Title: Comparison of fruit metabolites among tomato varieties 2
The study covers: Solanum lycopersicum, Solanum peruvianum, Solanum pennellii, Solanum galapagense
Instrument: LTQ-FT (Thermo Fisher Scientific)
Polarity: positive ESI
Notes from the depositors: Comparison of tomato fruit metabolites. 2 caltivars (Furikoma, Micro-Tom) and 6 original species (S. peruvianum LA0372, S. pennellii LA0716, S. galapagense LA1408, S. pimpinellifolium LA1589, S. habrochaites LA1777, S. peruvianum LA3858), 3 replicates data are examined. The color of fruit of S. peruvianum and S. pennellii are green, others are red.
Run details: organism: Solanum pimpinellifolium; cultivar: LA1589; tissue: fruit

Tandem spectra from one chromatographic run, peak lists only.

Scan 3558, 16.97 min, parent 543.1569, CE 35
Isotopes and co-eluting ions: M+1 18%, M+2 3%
(214.8531, 143),(231.0742, 217),(234.2499, 93),(273.2264, 95),(364.0878, 110),(380.4130, 521),(381.0975, 999),(392.7361, 192),(410.9702, 125),(434.9751, 182),(436.2857, 90),(462.8506, 148),(468.3732, 87),(494.8989, 85),(506.7667, 107),(524.3422, 305),(525.2636, 207),(527.3931, 104)

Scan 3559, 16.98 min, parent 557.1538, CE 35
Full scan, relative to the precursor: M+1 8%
(273.1434, 830),(274.1268, 999),(435.0576, 79),(436.0706, 246)

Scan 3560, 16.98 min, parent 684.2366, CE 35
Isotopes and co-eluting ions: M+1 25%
(213.0593, 90),(230.9874, 492),(248.9407, 203),(253.1156, 59),(270.8910, 41),(345.0234, 58),(356.9927, 160),(363.2419, 94),(374.3759, 61),(375.0136, 293),(380.8805, 72),(392.3459, 138),(393.0374, 918),(410.0650, 70),(410.7746, 999),(542.6882, 47),(560.1886, 47)

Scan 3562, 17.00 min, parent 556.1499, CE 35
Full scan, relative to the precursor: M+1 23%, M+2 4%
(273.1266, 999),(435.0225, 107)

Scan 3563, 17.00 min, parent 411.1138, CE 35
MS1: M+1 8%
(213.2207, 301),(214.9926, 225),(227.0712, 238),(289.0322, 388),(291.1779, 350),(297.0651, 422),(309.2087, 403),(327.2274, 383),(332.8562, 521),(338.3496, 392),(345.0377, 970),(350.9822, 651),(353.1478, 340),(361.4122, 360),(365.1969, 269),(367.2164, 249),(372.2287, 359),(393.4377, 999)

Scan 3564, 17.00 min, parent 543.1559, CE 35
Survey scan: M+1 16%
(244.0832, 96),(272.9786, 111),(274.1614, 236),(363.1550, 102),(370.2512, 152),(370.9920, 143),(380.3786, 169),(381.1897, 999),(393.0092, 164),(398.9156, 139),(422.7719, 91),(428.2283, 80),(461.7451, 89),(488.3790, 159),(494.9210, 102),(504.3606, 131),(524.3962, 390),(531.7921, 149)

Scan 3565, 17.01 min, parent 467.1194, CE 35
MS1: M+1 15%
(259.1169, 41),(287.0121, 68),(305.0753, 999),(347.1508, 58),(449.0768, 128)

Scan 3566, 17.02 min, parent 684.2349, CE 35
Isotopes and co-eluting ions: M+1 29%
(213.0102, 74),(231.0167, 357),(248.9900, 240),(253.0957, 75),(357.0698, 93),(374.9484, 332),(380.7056, 49),(392.7889, 861),(410.7939, 999),(522.0983, 47),(542.5991, 42),(560.1636, 48)

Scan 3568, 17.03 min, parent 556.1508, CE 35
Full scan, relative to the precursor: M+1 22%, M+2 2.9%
(273.1172, 999),(434.9346, 114)

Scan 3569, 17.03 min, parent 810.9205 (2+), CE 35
(666.1045, 225),(679.8155, 604),(680.4553, 570),(722.5502, 147),(727.7451, 112),(736.3242, 999),(736.9642, 913),(788.0668, 392),(793.2709, 149),(793.9553, 83),(994.4533, 80),(1065.4192, 140),(1066.5264, 64),(1164.4668, 335),(1165.4667, 141),(1166.4965, 60),(1221.4769, 162),(1222.4070, 86)

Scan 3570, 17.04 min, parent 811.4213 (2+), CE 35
(666.2412, 125),(666.9731, 44),(680.2078, 397),(680.9914, 174),(722.9296, 159),(727.8392, 40),(736.2974, 138),(737.0256, 999),(788.5331, 234),(793.2641, 46),(794.0443, 69),(802.2426, 41),(1066.4529, 75),(1164.5314, 86),(1165.5055, 159),(1166.5198, 52),(1222.5029, 67)

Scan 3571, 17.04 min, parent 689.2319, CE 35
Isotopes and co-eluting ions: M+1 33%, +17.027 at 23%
(273.1020, 360),(274.1691, 321),(316.2151, 63),(370.0953, 41),(394.9387, 44),(404.9343, 75),(406.2151, 144),(435.0385, 65),(435.9496, 217),(521.0026, 74),(557.0917, 365),(565.2498, 69),(567.7949, 111),(603.3044, 42),(645.2693, 999)

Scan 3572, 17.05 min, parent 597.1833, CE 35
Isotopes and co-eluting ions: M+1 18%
(441.0573, 98),(447.1481, 41),(459.0754, 949),(476.9287, 185),(483.1911, 119),(513.0421, 79),(525.0513, 473),(543.0150, 217),(561.0654, 999),(578.8495, 369)

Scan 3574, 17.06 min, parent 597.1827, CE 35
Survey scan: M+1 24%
(423.0576, 43),(441.0731, 76),(447.1235, 40),(459.0535, 999),(476.9914, 162),(483.1218, 106),(513.1015, 74),(525.0539, 523),(543.0632, 199),(560.5277, 106),(561.1580, 884),(578.8588, 374)

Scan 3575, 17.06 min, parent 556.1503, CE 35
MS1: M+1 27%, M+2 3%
(273.0956, 999),(393.9350, 45),(434.9600, 204)

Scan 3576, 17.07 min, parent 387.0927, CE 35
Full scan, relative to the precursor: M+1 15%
(127.1512, 162),(145.1618, 69),(175.1334, 217),(188.9621, 42),(213.0422, 209),(230.9994, 366),(248.9471, 522),(267.1888, 56),(312.1404, 296),(333.0057, 60),(343.1367, 70),(350.3096, 85),(350.9168, 504),(368.3597, 94),(369.0653, 999)

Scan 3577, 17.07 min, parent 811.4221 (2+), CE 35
(665.8839, 53),(666.5037, 147),(679.7626, 122),(680.5292, 613),(722.7912, 138),(723.5419, 47),(728.4350, 56),(736.7611, 999),(737.4779, 270),(788.3552, 173),(789.1176, 77),(793.6503, 131),(1066.4886, 64),(1164.5381, 76),(1165.5632, 177),(1166.5330, 66),(1222.5319, 87)

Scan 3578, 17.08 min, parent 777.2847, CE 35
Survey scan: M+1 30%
(453.0349, 428),(469.8000, 340),(485.3352, 340),(492.5028, 433),(497.1544, 512),(534.3539, 372),(553.4771, 390),(561.2045, 854),(597.8813, 501),(615.1432, 545),(645.6944, 411),(649.3321, 727),(667.3809, 838),(680.6165, 609),(683.0572, 807),(702.9781, 453),(705.7764, 724),(732.8575, 999)

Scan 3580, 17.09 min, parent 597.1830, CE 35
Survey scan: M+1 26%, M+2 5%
(440.9633, 44),(459.0424, 999),(476.9703, 133),(483.1573, 95),(512.9894, 60),(525.0376, 507),(543.1055, 243),(560.9943, 938),(578.8074, 346)

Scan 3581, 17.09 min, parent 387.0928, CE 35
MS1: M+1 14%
(127.0782, 132),(145.0845, 41),(175.1821, 129),(213.1359, 140),(230.9661, 314),(249.0478, 288),(312.0863, 147),(333.1482, 42),(343.2507, 62),(350.9432, 530),(368.9501, 999)

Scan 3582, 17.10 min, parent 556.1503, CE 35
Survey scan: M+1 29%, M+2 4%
(273.0939, 999),(393.9704, 83),(434.9705, 371)

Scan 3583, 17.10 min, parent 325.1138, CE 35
(163.0408, 159),(268.2063, 933),(269.2726, 999),(307.1612, 103)

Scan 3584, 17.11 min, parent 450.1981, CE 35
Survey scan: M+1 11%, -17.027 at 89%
(145.0058, 54),(161.1912, 41),(162.9585, 141),(217.0508, 55),(235.1700, 47),(252.0301, 40),(252.8228, 174),(270.7722, 449),(288.1884, 64),(289.0522, 58),(324.9784, 999),(432.1181, 104)

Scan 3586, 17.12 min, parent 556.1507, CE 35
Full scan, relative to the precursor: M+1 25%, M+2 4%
(273.0897, 999),(393.9586, 88),(434.9481, 479)

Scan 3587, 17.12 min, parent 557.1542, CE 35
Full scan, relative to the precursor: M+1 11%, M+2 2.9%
(273.1486, 999),(274.1379, 858),(395.0889, 57),(434.9344, 339),(435.9608, 574)

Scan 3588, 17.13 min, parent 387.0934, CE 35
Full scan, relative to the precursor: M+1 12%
(127.0199, 128),(144.9521, 111),(213.0205, 296),(230.9739, 451),(248.9605, 376),(267.1476, 77),(301.1418, 111),(312.2477, 164),(333.1011, 83),(340.3972, 41),(343.1692, 339),(349.9814, 52),(350.8296, 767),(368.4206, 229),(369.0380, 999),(378.2691, 93)

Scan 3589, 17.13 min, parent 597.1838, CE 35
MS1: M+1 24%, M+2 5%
(315.3409, 54),(417.2338, 66),(434.0302, 66),(435.2751, 320),(439.9999, 101),(441.2713, 59),(459.0813, 999),(474.8443, 90),(477.0377, 57),(483.1080, 128),(525.0988, 430),(538.4810, 66),(543.0046, 297),(543.7247, 103),(553.3900, 67),(558.2028, 58),(560.9383, 995),(578.9453, 697)

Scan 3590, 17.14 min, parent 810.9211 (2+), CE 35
(666.0639, 232),(679.7895, 479),(680.4815, 539),(722.5933, 198),(727.7419, 83),(736.3275, 999),(737.0767, 907),(788.0910, 359),(792.3514, 71),(793.2706, 116),(801.6492, 67),(994.3561, 67),(1065.4424, 127),(1066.3508, 71),(1164.5208, 264),(1165.5437, 193),(1221.4877, 121),(1222.4972, 63)

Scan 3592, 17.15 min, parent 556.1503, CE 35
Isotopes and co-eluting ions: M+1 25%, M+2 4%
(273.1070, 999),(393.9894, 78),(434.4019, 42),(435.0060, 463)

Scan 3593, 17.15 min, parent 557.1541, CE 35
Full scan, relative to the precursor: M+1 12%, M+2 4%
(273.1185, 849),(274.1205, 999),(394.8738, 72),(434.9746, 312),(435.9490, 705)

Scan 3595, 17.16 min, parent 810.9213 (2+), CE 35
(665.7993, 158),(666.5790, 125),(679.7975, 442),(680.4913, 415),(722.3140, 91),(722.9951, 133),(727.7293, 117),(736.3452, 999),(737.0053, 742),(788.0494, 271),(793.1312, 90),(794.0569, 84),(994.5502, 80),(1065.3982, 130),(1164.4609, 289),(1165.4661, 121),(1221.4497, 93),(1222.5009, 70)

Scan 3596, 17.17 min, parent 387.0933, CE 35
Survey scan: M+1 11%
(127.0621, 117),(175.1381, 83),(189.1927, 56),(213.1210, 69),(231.1047, 253),(248.9367, 392),(285.2292, 59),(286.9711, 105),(296.7273, 83),(305.9992, 106),(306.8271, 64),(312.1611, 72),(337.8887, 63),(342.9518, 487),(350.7513, 585),(366.2897, 69),(368.9889, 999),(378.0470, 166)

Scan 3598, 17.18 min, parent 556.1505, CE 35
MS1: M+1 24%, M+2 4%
(273.1249, 999),(393.8187, 58),(434.8998, 498)

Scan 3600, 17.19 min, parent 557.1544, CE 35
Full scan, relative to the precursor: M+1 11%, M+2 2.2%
(273.0895, 818),(274.1502, 999),(394.9860, 50),(435.1062, 327),(435.9998, 704)

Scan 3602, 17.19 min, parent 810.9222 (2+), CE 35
(666.0407, 113),(680.0689, 510),(680.9545, 57),(722.7018, 130),(736.5721, 999),(737.5375, 80),(787.7988, 85),(788.5583, 89),(793.2667, 68),(1065.4298, 73),(1164.4880, 149),(1165.5299, 89),(1221.4183, 71)

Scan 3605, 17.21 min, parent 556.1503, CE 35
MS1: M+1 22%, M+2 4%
(273.0899, 999),(393.9633, 65),(434.9096, 465)

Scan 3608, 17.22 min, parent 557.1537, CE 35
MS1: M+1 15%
(273.0599, 910),(274.0809, 999),(394.7868, 46),(435.1920, 291),(436.0123, 438)

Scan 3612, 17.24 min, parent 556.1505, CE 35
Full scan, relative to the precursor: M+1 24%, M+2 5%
(273.0886, 999),(434.9405, 261)

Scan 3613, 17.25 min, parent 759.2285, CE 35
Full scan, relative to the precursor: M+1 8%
(249.0652, 107),(287.1895, 533),(288.1511, 373),(289.1238, 91),(399.3531, 160),(435.2045, 117),(449.1038, 404),(450.2218, 559),(451.1878, 683),(476.2376, 164),(502.0182, 91),(563.2448, 131),(595.8441, 187),(597.0624, 999),(611.0777, 152),(612.9636, 895),(715.2321, 124),(741.3231, 119)

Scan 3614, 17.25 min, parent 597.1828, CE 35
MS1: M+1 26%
(273.2038, 348),(297.2343, 51),(315.1505, 125),(339.1484, 55),(381.1777, 66),(399.1107, 67),(417.0139, 482),(434.9810, 999),(459.1576, 49),(560.9914, 46),(578.2935, 49),(579.1706, 45)

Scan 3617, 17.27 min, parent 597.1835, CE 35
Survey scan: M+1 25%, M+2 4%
(195.0662, 43),(273.1653, 448),(297.2003, 54),(315.1888, 154),(339.1670, 85),(369.0887, 53),(381.1247, 76),(399.0766, 100),(417.1653, 649),(434.4413, 102),(435.0762, 999),(459.1509, 51),(561.0859, 66),(578.9426, 100)

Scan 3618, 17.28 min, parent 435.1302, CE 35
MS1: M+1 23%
(273.1374, 999),(417.1123, 64)

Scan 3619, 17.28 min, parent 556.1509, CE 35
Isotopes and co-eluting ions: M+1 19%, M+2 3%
(273.0938, 999),(434.9959, 106)

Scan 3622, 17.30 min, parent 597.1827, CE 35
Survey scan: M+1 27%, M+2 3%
(273.1063, 386),(297.0923, 58),(315.1150, 162),(339.2122, 97),(369.0504, 48),(381.1193, 61),(399.0162, 108),(417.1194, 572),(435.0325, 999),(459.0457, 51),(579.1005, 42)

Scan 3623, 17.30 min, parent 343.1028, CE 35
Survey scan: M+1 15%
(97.0364, 185),(155.8230, 441),(162.1320, 146),(169.0583, 142),(181.1483, 286),(187.0515, 164),(222.0522, 610),(229.1072, 167),(256.9975, 332),(268.2481, 149),(269.2198, 247),(283.2618, 332),(297.2238, 166),(299.1938, 480),(310.2779, 282),(314.9703, 993),(325.1826, 999),(326.2726, 650)

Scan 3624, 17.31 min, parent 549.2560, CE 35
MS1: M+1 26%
(188.9755, 119),(207.2066, 999),(225.0312, 272),(368.8656, 266),(386.3464, 134),(387.1545, 524),(430.3568, 107),(452.0251, 156),(463.0075, 125),(467.9036, 117),(480.0862, 117),(522.0854, 95),(523.2216, 152),(530.5745, 294),(531.4254, 395),(532.4117, 123),(539.8072, 193),(542.6661, 269)

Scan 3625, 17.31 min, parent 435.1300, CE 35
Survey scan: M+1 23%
(273.0839, 999),(417.1534, 60)

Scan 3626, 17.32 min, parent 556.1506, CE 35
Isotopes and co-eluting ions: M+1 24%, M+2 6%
(273.0868, 999),(434.9235, 96)

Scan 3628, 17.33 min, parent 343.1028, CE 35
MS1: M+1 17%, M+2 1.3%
(132.1718, 160),(169.1371, 227),(181.0419, 723),(184.1084, 219),(203.1790, 353),(204.9404, 159),(223.2515, 311),(259.2839, 193),(280.1258, 252),(283.9800, 599),(295.1064, 320),(297.1055, 193),(299.1700, 269),(316.9138, 303),(324.2971, 193),(325.1910, 999),(326.0050, 537),(334.3629, 383)

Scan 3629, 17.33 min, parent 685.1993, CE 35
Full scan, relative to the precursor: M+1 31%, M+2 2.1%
(233.1486, 58),(324.8695, 450),(342.0120, 103),(342.7985, 999),(360.7825, 44),(394.8319, 44),(486.3499, 186),(486.9717, 961),(504.4797, 328),(505.1342, 93),(522.0226, 277),(522.7082, 752),(640.6491, 50),(648.8679, 732),(666.6209, 216)

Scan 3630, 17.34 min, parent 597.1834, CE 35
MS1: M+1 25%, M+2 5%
(273.0406, 463),(274.1552, 53),(297.1275, 49),(315.1336, 105),(339.1483, 66),(369.0408, 46),(380.9751, 77),(399.2328, 79),(417.0413, 541),(434.8781, 999),(459.0079, 42),(561.0077, 44),(578.4169, 57),(579.1094, 56)

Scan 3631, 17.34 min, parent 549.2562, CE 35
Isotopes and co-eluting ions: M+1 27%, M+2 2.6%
(207.0877, 999),(224.9327, 276),(244.2683, 291),(273.2719, 146),(367.1044, 148),(369.2137, 182),(378.1901, 245),(386.8465, 993),(419.1514, 146),(439.8769, 179),(499.9877, 182),(505.5990, 231),(513.4888, 237),(522.2561, 218),(530.7465, 642),(531.3779, 378),(532.3958, 125),(537.6699, 191)

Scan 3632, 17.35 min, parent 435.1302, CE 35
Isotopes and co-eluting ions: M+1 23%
(273.0566, 999),(297.0636, 126),(315.0685, 58),(339.0648, 164),(369.1982, 195),(381.1850, 86),(399.0799, 97),(417.0626, 457)

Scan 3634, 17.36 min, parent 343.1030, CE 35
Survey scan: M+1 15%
(133.0906, 179),(163.1353, 97),(181.0899, 999),(206.1564, 203),(228.9729, 356),(231.2348, 195),(237.2466, 101),(243.3084, 144),(269.0436, 182),(283.0572, 314),(283.7456, 287),(296.9753, 285),(299.0994, 199),(315.0229, 279),(316.0423, 590),(322.6856, 110),(324.9589, 404),(326.2105, 731)

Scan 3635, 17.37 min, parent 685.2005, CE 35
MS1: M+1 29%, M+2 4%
(233.1197, 62),(250.8733, 50),(265.2384, 47),(324.8899, 430),(341.8285, 49),(342.8543, 994),(360.7153, 42),(450.6902, 55),(486.7679, 995),(522.4770, 999),(641.2222, 63),(648.6755, 583),(666.6630, 230)

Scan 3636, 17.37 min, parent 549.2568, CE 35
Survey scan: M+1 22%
(205.0782, 142),(206.9398, 463),(367.1191, 156),(368.8599, 330),(386.8408, 878),(421.4194, 195),(449.4434, 148),(466.4500, 122),(467.9524, 133),(473.8598, 167),(504.1348, 118),(505.1660, 160),(513.1310, 197),(521.0779, 113),(521.9770, 371),(531.1279, 999),(536.4201, 189),(537.0392, 127)

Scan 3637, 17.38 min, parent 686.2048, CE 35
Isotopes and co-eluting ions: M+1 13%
(324.8096, 194),(325.9972, 265),(342.3146, 370),(342.9632, 384),(343.6727, 377),(431.0397, 277),(486.8489, 270),(487.9594, 999),(504.9534, 275),(505.7374, 564),(523.3868, 667),(524.3368, 406),(567.4152, 161),(587.2589, 182),(598.7104, 164),(649.3334, 351),(650.0013, 608),(668.2231, 204)

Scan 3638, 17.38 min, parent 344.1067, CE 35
(147.1503, 542),(165.1169, 999),(179.7796, 89),(182.1261, 265),(237.8804, 73),(243.1185, 46),(243.7411, 49),(262.9623, 56),(276.1214, 241),(280.0519, 97),(298.2567, 86),(299.1577, 53),(301.9148, 49),(308.9851, 99),(312.3292, 191),(315.9915, 167),(326.1794, 323),(327.2195, 115)

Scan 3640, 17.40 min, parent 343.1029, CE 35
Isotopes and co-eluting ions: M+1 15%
(150.0937, 147),(163.0392, 237),(181.1783, 884),(205.1143, 194),(215.2259, 152),(222.0482, 275),(223.0862, 176),(230.2234, 143),(253.1748, 178),(275.0424, 247),(282.9083, 376),(287.1595, 145),(298.8583, 205),(315.2189, 190),(321.0251, 304),(325.0875, 999),(326.0174, 634),(333.9340, 202)

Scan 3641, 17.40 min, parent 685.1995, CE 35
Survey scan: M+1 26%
(325.2795, 112),(341.9427, 181),(342.8406, 733),(359.0904, 112),(450.0746, 87),(464.6517, 89),(486.6962, 999),(502.1526, 99),(508.7891, 122),(522.2438, 215),(522.9340, 279),(525.2811, 95),(546.4611, 87),(583.8775, 90),(648.4293, 465),(649.2191, 162),(667.2687, 186),(673.3154, 115)

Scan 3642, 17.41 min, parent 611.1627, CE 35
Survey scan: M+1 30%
(195.0871, 104),(196.1699, 42),(287.1879, 171),(365.2657, 45),(366.2950, 90),(368.2335, 41),(369.2390, 89),(397.2571, 341),(398.2160, 742),(399.3124, 103),(436.2206, 47),(437.2147, 82),(448.3334, 430),(449.1873, 999),(450.1670, 146),(578.2164, 239),(579.3180, 84),(592.3753, 96)

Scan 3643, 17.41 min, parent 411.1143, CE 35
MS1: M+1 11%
(144.1030, 999),(161.1361, 530),(162.1538, 293),(162.9401, 148),(203.2363, 115),(273.2777, 186),(292.0198, 128),(329.7893, 113),(338.8934, 293),(341.0311, 184),(341.9903, 348),(343.1756, 163),(351.2627, 146),(365.0833, 968),(382.9337, 485),(392.0392, 415),(393.1129, 565),(402.1139, 647)

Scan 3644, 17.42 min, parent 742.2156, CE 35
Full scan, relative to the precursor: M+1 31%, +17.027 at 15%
(273.2221, 71),(308.0649, 914),(341.2281, 53),(450.8924, 85),(470.1259, 137),(579.9244, 999),(612.8895, 45)

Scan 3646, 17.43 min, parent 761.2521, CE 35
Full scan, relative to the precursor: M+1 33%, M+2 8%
(425.1489, 41),(431.1776, 112),(437.2368, 42),(461.1310, 289),(478.9947, 272),(485.1451, 56),(515.1819, 96),(527.2029, 243),(545.0161, 160),(563.1125, 999),(568.3052, 45),(581.0024, 999),(598.9197, 898),(605.1602, 54),(622.7350, 42),(641.0009, 50),(725.0158, 83),(743.0131, 511)

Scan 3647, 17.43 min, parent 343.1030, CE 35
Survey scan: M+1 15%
(129.0737, 106),(181.0865, 240),(214.0193, 156),(215.2467, 265),(219.1236, 193),(245.2141, 157),(269.1528, 192),(275.0875, 83),(280.1134, 117),(281.1840, 150),(282.8776, 89),(297.2495, 115),(299.0034, 92),(311.3426, 113),(312.6983, 196),(324.9604, 999),(325.9104, 174),(333.7079, 463)

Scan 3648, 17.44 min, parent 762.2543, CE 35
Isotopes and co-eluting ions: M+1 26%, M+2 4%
(461.9665, 98),(480.5130, 202),(515.9138, 109),(527.9866, 106),(546.1119, 318),(555.5535, 63),(563.5419, 386),(564.3229, 394),(580.4962, 128),(582.0170, 999),(598.8533, 226),(599.9760, 855),(617.4647, 161),(627.1395, 75),(726.1976, 104),(731.1408, 127),(733.6753, 142),(744.0491, 453)

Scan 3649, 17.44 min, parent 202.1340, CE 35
(84.9832, 153),(104.0792, 67),(106.9995, 60),(113.1075, 448),(124.1660, 49),(130.0043, 458),(131.1002, 179),(132.0185, 602),(156.1559, 536),(158.9880, 999),(160.1674, 507),(166.1235, 275),(167.1721, 766),(174.0729, 642),(175.0224, 303),(184.0406, 341),(185.1181, 238),(193.0962, 75)

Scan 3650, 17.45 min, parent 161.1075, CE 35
(144.0908, 999)

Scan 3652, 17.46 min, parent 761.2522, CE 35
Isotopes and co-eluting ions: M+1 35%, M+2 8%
(419.0114, 49),(431.0991, 68),(461.1001, 336),(467.2197, 44),(479.0299, 85),(497.1751, 63),(515.2202, 60),(527.2509, 148),(545.0739, 115),(563.0278, 801),(580.9720, 999),(598.9545, 663),(605.0044, 42),(640.7907, 67),(724.8547, 163),(742.9178, 421)

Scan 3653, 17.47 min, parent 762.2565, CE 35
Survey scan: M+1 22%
(431.1968, 109),(449.3320, 145),(461.2133, 119),(462.0743, 433),(479.3071, 141),(482.9630, 109),(486.5901, 145),(498.1740, 120),(562.4692, 133),(563.2100, 137),(564.0019, 628),(581.8187, 999),(599.8755, 799),(600.4761, 112),(661.0872, 133),(704.8574, 209),(743.3757, 157),(744.0385, 488)

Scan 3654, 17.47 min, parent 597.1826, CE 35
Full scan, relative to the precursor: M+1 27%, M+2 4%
(195.1940, 46),(273.0949, 414),(297.0805, 54),(315.1219, 107),(339.1888, 62),(369.0493, 52),(381.0921, 49),(399.1291, 89),(416.9828, 559),(434.8568, 999),(459.1074, 48),(560.9101, 43),(578.9714, 64)

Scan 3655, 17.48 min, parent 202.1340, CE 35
(85.0499, 129),(97.1304, 41),(102.1111, 157),(124.0414, 52),(130.1405, 401),(131.1553, 104),(132.1607, 457),(158.0232, 153),(159.0556, 999),(160.1567, 169),(166.0455, 225),(167.1929, 581),(169.8544, 52),(171.9769, 65),(174.1304, 823),(175.0992, 480),(184.1041, 485),(185.2036, 179)

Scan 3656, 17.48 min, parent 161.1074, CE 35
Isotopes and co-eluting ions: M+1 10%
(144.0683, 999)

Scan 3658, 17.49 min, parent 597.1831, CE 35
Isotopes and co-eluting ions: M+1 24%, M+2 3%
(273.0711, 547),(297.0799, 50),(315.0897, 161),(339.0910, 81),(381.1486, 62),(399.0126, 108),(417.0305, 626),(434.3270, 139),(435.0015, 999),(579.0843, 58)
